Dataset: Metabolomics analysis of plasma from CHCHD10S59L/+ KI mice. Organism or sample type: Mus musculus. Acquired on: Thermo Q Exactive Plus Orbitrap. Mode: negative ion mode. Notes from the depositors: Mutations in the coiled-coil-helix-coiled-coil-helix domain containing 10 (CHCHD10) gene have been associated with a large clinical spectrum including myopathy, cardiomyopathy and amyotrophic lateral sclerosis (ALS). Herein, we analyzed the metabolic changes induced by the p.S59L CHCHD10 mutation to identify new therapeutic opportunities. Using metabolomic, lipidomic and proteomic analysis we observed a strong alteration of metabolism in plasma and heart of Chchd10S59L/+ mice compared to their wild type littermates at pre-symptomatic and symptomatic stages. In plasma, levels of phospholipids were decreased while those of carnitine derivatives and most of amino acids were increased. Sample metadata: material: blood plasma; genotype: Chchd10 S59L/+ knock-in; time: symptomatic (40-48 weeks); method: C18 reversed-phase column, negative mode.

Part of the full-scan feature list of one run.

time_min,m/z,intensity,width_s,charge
15.14,636.350,1.8e5,6,-
15.14,100.925,3.5e5,1,-
15.15,568.363,1.1e6,19,-
15.15,596.394,6.1e5,9,-
15.19,113.988,7.0e5,56,-
15.19,90.932,4.0e5,50,-
15.19,114.989,2.0e5,5,-
15.19,89.023,7.4e5,28,-
15.19,309.280,4.3e5,2,1
15.19,409.206,2.5e5,2,1
15.20,131.943,1.2e6,58,-
15.20,383.190,3.1e5,3,1
15.21,100.925,4.5e5,31,-
15.21,462.964,2.4e5,11,-
15.21,134.894,2.1e5,3,-
15.21,501.338,2.1e5,2,1
15.21,114.933,5.6e5,28,-
15.22,84.989,7.2e5,2,-
15.22,580.340,4.7e5,2,1
15.23,115.907,1.9e5,3,-
15.23,860.567,6.3e5,5,1
15.23,724.455,5.8e5,2,1
15.26,409.312,3.5e5,2,1
15.27,100.932,5.4e5,1,-
15.28,131.034,3.2e5,4,-
15.29,114.989,2.1e5,2,-
15.30,832.606,2.0e5,26,-
15.31,498.290,2.5e5,14,-
15.32,114.989,1.7e5,1,-
15.34,237.117,4.1e5,18,-
15.35,858.552,9.4e5,10,1
15.35,664.066,6.3e5,67,-
15.35,802.562,3.5e5,68,-
15.35,479.302,1.8e5,10,-
15.37,355.286,4.4e5,2,1
15.37,393.172,3.1e5,36,1
15.37,830.593,2.8e5,47,-
15.38,505.333,2.4e5,2,1
15.40,341.270,2.6e5,3,1
15.40,114.989,2.2e5,5,-
